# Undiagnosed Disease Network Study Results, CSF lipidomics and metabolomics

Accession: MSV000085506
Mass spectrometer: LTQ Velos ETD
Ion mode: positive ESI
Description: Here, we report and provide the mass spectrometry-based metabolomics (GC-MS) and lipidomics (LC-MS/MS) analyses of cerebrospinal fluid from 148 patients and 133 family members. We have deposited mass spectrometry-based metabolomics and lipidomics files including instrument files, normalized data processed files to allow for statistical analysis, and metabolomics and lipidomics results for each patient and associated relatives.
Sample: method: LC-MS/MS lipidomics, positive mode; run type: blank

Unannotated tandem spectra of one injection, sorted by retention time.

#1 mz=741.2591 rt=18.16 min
723.6501 (100), 722.6566 (73), 655.8737 (50), 681.4117 (43), 725.3704 (38), 657.1658 (38), 724.4797 (32), 695.4758 (22), 679.3438 (19), 705.2604 (18)

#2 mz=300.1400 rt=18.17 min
283.2126 (100), 282.3077 (52), 240.0091 (27), 248.2324 (23), 215.0449 (22), 254.2896 (21), 165.1839 (20), 291.7185 (19), 257.1663 (12), 171.0274 (11)

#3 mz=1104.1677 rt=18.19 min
1068.9531 (100), 997.0945 (72), 1053.0580 (69), 964.8944 (60), 981.0462 (32), 1019.0914 (24), 1038.8134 (20), 1094.5974 (16), 996.4536 (13), 891.0402 (11)

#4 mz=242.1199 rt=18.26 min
224.1133 (100), 182.0797 (42), 225.1278 (40), 196.1317 (21), 183.0029 (21), 134.0823 (14), 198.1331 (13), 169.0513 (11), 200.1549 (11), 213.9950 (9)

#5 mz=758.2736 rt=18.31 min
355.0689 (100), 341.0170 (57), 359.0278 (40), 281.0504 (35), 299.0602 (27), 285.0090 (22), 429.0872 (20), 149.0447 (19), 266.9988 (16), 225.0435 (14)

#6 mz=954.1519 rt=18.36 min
728.9213 (100), 654.9034 (59), 149.0446 (57), 594.9361 (53), 460.9508 (40), 534.9667 (37), 221.0840 (28), 742.9761 (28), 400.9837 (26), 668.9539 (22)

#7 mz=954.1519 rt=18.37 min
904.9522 (100), 919.0081 (27), 831.0399 (23), 921.0623 (21), 816.9575 (17), 936.9362 (10), 846.8981 (6), 742.9210 (5), 849.0634 (3), 682.9841 (3)

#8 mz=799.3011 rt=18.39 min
781.6701 (100), 714.1102 (63), 780.8125 (47), 739.5187 (39), 763.6979 (21), 715.1086 (21), 697.3960 (16), 663.2432 (16), 741.6398 (14), 679.5963 (13)

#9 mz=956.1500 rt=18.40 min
906.9727 (100), 921.1100 (50), 833.0734 (21), 923.0426 (17), 920.4294 (12), 939.0012 (12), 819.0808 (11), 849.0935 (6), 745.0668 (4), 832.1324 (4)

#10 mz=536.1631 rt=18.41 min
281.0506 (100), 299.0610 (61), 415.0360 (51), 149.0446 (46), 147.0654 (16), 341.0171 (15), 344.9757 (15), 221.0840 (14), 326.9650 (13), 223.0634 (10)

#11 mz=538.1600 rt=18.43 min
283.0478 (100), 417.0337 (92), 281.0506 (88), 149.0446 (72), 301.0585 (62), 299.0609 (53), 282.0512 (37), 147.0653 (27), 300.0615 (25), 343.0147 (22)

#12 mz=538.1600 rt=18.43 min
521.0464 (100), 505.0882 (40), 283.0533 (11), 281.0671 (9), 282.0664 (4), 504.1581 (3), 301.0343 (2)

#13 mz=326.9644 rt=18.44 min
309.2259 (100), 308.3430 (92), 133.0606 (61), 215.1132 (53), 251.0728 (45), 195.0878 (44), 267.2050 (40), 253.2177 (33), 266.2041 (27), 239.2298 (26)

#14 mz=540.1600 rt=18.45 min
283.0479 (100), 419.0318 (70), 301.0585 (61), 149.0446 (50), 285.0451 (42), 151.0413 (36), 284.0480 (30), 303.0558 (26), 281.0508 (25), 417.0324 (24)

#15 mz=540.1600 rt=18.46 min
523.0614 (100), 507.0766 (40), 283.0576 (11), 285.0480 (5), 284.0464 (4), 506.0933 (4), 282.1104 (3), 281.0829 (3)

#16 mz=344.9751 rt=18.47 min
263.0751 (100), 327.1664 (75), 328.2951 (41), 137.0259 (39), 164.9284 (37), 203.1840 (31), 155.1191 (31), 183.1188 (24), 316.3498 (22), 167.0974 (17)

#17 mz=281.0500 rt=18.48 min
263.1393 (100), 266.9661 (79), 206.1338 (64), 245.0499 (43), 207.1947 (42), 211.1223 (41), 151.1352 (30), 223.2104 (24), 262.0758 (23), 215.9863 (23)

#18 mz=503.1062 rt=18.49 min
149.0446 (100), 281.0507 (93), 299.0611 (62), 415.0361 (56), 344.9759 (37), 147.0654 (36), 326.9651 (32), 221.0840 (28), 341.0170 (25), 359.0280 (15)

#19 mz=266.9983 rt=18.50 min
145.1045 (100), 199.8710 (40), 147.9538 (40), 208.8720 (37), 96.8971 (28)

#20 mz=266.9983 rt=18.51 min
249.1223 (100), 231.0943 (41), 168.9573 (34), 176.1275 (28), 163.0335 (24), 171.0782 (24), 193.2384 (22), 209.0885 (21), 123.0792 (16), 219.0481 (15)

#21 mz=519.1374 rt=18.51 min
281.0505 (100), 149.0446 (68), 299.0610 (67), 344.9763 (24), 326.9641 (23), 415.0362 (21), 147.0654 (20), 341.0176 (17), 221.0841 (16), 223.0624 (9)

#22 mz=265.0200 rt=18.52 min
247.1277 (100), 206.1422 (83), 248.2252 (33), 109.0725 (23), 237.1729 (18), 153.1167 (17), 204.1225 (15), 149.1354 (15), 132.0010 (14), 219.1078 (14)

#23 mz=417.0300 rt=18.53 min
417.0339 (100), 346.9734 (73), 328.9629 (62), 344.9753 (14), 327.9657 (8), 326.9672 (8), 345.9758 (8), 248.9824 (4), 267.0010 (4), 224.9671 (3)

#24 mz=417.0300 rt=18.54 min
328.9568 (100), 328.0191 (17), 327.0241 (15), 347.1012 (14), 357.1229 (13), 344.9908 (12), 399.4015 (11), 330.1219 (9), 181.1386 (6), 361.1471 (5)

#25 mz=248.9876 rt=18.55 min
231.1649 (100), 207.2449 (37), 203.1800 (21), 124.0624 (19), 123.0219 (18), 237.2104 (18), 189.0646 (18), 175.1865 (17), 191.1089 (16), 230.1439 (16)

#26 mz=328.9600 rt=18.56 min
328.9625 (100), 226.8849 (3), 312.9400 (2), 98.9837 (1), 268.2633 (1), 119.8402 (1), 233.2299 (1), 298.9174 (1), 126.0046 (1), 184.1322 (1)

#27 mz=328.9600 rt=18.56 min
311.2932 (100), 255.1466 (85), 253.1173 (80), 251.1288 (65), 283.2543 (53), 181.1363 (43), 192.1965 (35), 175.1386 (27), 235.2698 (21), 243.8236 (19)

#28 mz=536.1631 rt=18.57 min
281.0505 (100), 299.0609 (63), 415.0359 (51), 149.0445 (47), 147.0653 (16), 341.0169 (15), 221.0839 (15), 344.9755 (15), 326.9649 (14), 223.0632 (10)

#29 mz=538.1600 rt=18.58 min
283.0475 (100), 417.0334 (92), 281.0504 (87), 149.0444 (77), 301.0583 (62), 299.0606 (58), 282.0507 (42), 300.0614 (26), 147.0652 (25), 343.0148 (23)

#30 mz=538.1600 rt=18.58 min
521.0550 (100), 505.0823 (39), 283.0638 (11), 281.0434 (10), 282.0862 (5), 504.3808 (5), 301.0535 (2), 299.0616 (2)
